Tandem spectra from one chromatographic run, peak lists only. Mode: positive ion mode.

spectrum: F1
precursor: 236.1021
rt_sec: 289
mz_values: [231.0556, 228.0645, 227.0614, 217.0761, 215.0596, 209.0505, 207.0571, 201.0466, 197.0494, 189.0461, 183.0353, 175.0321, 171.0347, 165.0240, 163.0781, 157.0196, 153.0242, 149.0136, 131.0034, 105.0354, 97.1014, 81.0689]
intensity_values: [126, 87, 999, 81, 68, 324, 118, 205, 145, 711, 141, 73, 462, 75, 110, 74, 280, 156, 151, 705, 77, 73]

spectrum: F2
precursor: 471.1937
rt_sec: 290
mz_values: [471.1934, 469.3287, 469.2441, 447.2746, 430.2698, 429.2632, 319.1099, 302.1029, 301.0984, 283.0881, 281.0928, 264.0860, 263.0822, 262.1157, 261.1116, 259.0874, 246.0749, 245.1413, 245.0720, 233.0795, 227.1299, 227.0612]
intensity_values: [999, 77, 77, 76, 79, 298, 300, 91, 859, 131, 73, 111, 939, 107, 519, 90, 89, 79, 860, 122, 78, 273]

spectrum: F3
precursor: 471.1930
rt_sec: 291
mz_values: [471.1932, 469.3287, 469.2487, 447.2736, 431.2698, 430.2661, 429.2637, 355.2577, 354.2530, 353.2478, 336.2435, 319.1088, 301.0987, 283.0877, 264.0852, 263.0833, 261.1122, 246.0786, 245.0720, 233.0786, 227.0618, 147.1183]
intensity_values: [485, 45, 49, 73, 56, 242, 999, 53, 129, 60, 47, 139, 360, 64, 52, 420, 207, 49, 336, 54, 124, 42]

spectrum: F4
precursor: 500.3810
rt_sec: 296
mz_values: [498.3674, 498.3293, 498.2077, 497.2832, 497.1985, 485.3411, 480.3697, 438.1812, 437.1814, 377.1543, 324.2552, 262.1154, 261.1119, 175.1310, 175.1148, 167.1089, 158.1203, 153.0929, 147.1196, 145.1015, 125.0969, 117.0921]
intensity_values: [66, 54, 35, 70, 54, 54, 52, 25, 46, 29, 32, 116, 999, 47, 38, 32, 30, 25, 31, 29, 28, 70]

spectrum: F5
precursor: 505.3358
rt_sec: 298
mz_values: [505.3354, 503.3404, 503.3006, 502.2932, 486.3406, 485.3370, 471.2617, 453.2507, 301.1649, 283.1558, 267.1574, 261.1125, 245.1412, 233.0806, 227.1293, 209.1197, 191.1079, 189.1136, 181.1241, 163.1144, 133.1024, 125.0972]
intensity_values: [999, 108, 177, 30, 41, 95, 37, 27, 35, 46, 45, 37, 49, 41, 155, 45, 48, 37, 45, 29, 30, 26]

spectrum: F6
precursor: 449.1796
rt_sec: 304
mz_values: [449.1793, 447.3668, 447.3231, 447.2716, 447.2362, 446.3618, 446.3229, 334.0977, 333.0965, 325.1577, 241.1453, 229.0691, 227.1288, 166.0869, 160.0774, 149.0600, 145.1021, 142.1603, 139.1128, 137.0610, 133.0658, 125.0960]
intensity_values: [999, 30, 59, 110, 148, 58, 39, 46, 160, 83, 43, 108, 34, 29, 70, 68, 31, 146, 31, 37, 90, 40]

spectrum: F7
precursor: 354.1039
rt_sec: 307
mz_values: [354.1049, 352.3081, 352.2214, 351.2190, 215.1815, 197.0115, 175.1097, 163.0795, 159.1183, 153.0899, 147.1189, 145.1006, 135.1154, 133.1028, 121.1029, 119.0863, 117.0702, 109.1019, 105.0325, 95.0864, 95.0489, 93.0668]
intensity_values: [999, 136, 273, 171, 225, 202, 128, 140, 139, 136, 193, 245, 140, 256, 312, 332, 217, 156, 158, 177, 176, 134]

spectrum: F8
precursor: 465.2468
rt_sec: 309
mz_values: [465.2460, 463.3107, 463.2647, 463.1938, 462.3206, 403.1748, 373.2727, 372.2617, 371.2590, 356.2678, 355.2644, 353.2453, 337.2501, 247.1727, 245.1541, 227.1799, 159.1178, 149.0607, 145.1027, 133.1022, 128.1428, 119.0860]
intensity_values: [654, 151, 357, 237, 108, 98, 131, 116, 547, 86, 999, 173, 81, 78, 126, 77, 80, 232, 80, 100, 136, 77]

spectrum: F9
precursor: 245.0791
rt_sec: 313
mz_values: [233.1297, 224.1258, 217.0766, 215.1199, 206.1125, 203.0599, 197.1036, 177.0454, 170.0774, 169.0661, 159.1176, 157.0986, 146.1086, 145.1005, 131.0862, 115.9778, 107.0854, 105.0704, 97.9680, 95.0855, 91.0546, 81.0702]
intensity_values: [247, 999, 176, 246, 208, 284, 178, 178, 492, 190, 196, 244, 195, 286, 290, 266, 459, 385, 309, 194, 307, 298]

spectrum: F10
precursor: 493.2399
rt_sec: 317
mz_values: [493.2396, 491.2956, 490.3299, 490.2839, 357.2764, 305.1364, 267.1225, 263.0776, 251.1201, 249.1095, 245.1379, 233.0796, 227.1288, 205.1252, 193.1234, 191.1082, 163.1125, 159.1180, 133.1032, 119.0856, 109.1018, 107.0848]
intensity_values: [999, 152, 28, 20, 11, 23, 10, 11, 10, 26, 14, 10, 20, 11, 12, 11, 11, 12, 12, 13, 16, 10]

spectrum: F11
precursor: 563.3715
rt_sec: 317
mz_values: [563.3724, 561.3373, 560.3647, 560.3269, 505.3058, 447.2717, 401.2207, 387.2014, 373.1902, 369.1961, 323.1833, 262.1156, 261.1085, 245.1395, 231.1246, 227.1290, 213.1130, 189.1125, 180.1044, 171.1037, 157.0881, 125.0972]
intensity_values: [999, 177, 22, 25, 13, 11, 11, 11, 10, 10, 21, 10, 26, 20, 11, 36, 15, 22, 9, 15, 11, 16]

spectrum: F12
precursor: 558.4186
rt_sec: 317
mz_values: [556.3789, 556.2856, 555.3352, 555.2848, 467.2669, 447.2635, 347.1813, 337.1078, 323.1837, 321.1673, 295.1581, 262.1116, 261.1101, 233.0787, 227.1305, 197.1497, 189.1129, 181.1234, 180.1035, 175.1333, 117.0914, 99.0822]
intensity_values: [447, 489, 447, 864, 248, 238, 241, 334, 325, 462, 225, 246, 980, 291, 324, 291, 333, 232, 224, 584, 999, 253]

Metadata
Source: Homo sapiens
Mass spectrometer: impact
Study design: Untargeted LC-MS/MS metabolomics of human urine and stool samples from people with type 1 diabetes and non-diabetic controls, with normal or overweight status. The design supports comparing disease groups and body-weight groups.
Material: Urine
Method: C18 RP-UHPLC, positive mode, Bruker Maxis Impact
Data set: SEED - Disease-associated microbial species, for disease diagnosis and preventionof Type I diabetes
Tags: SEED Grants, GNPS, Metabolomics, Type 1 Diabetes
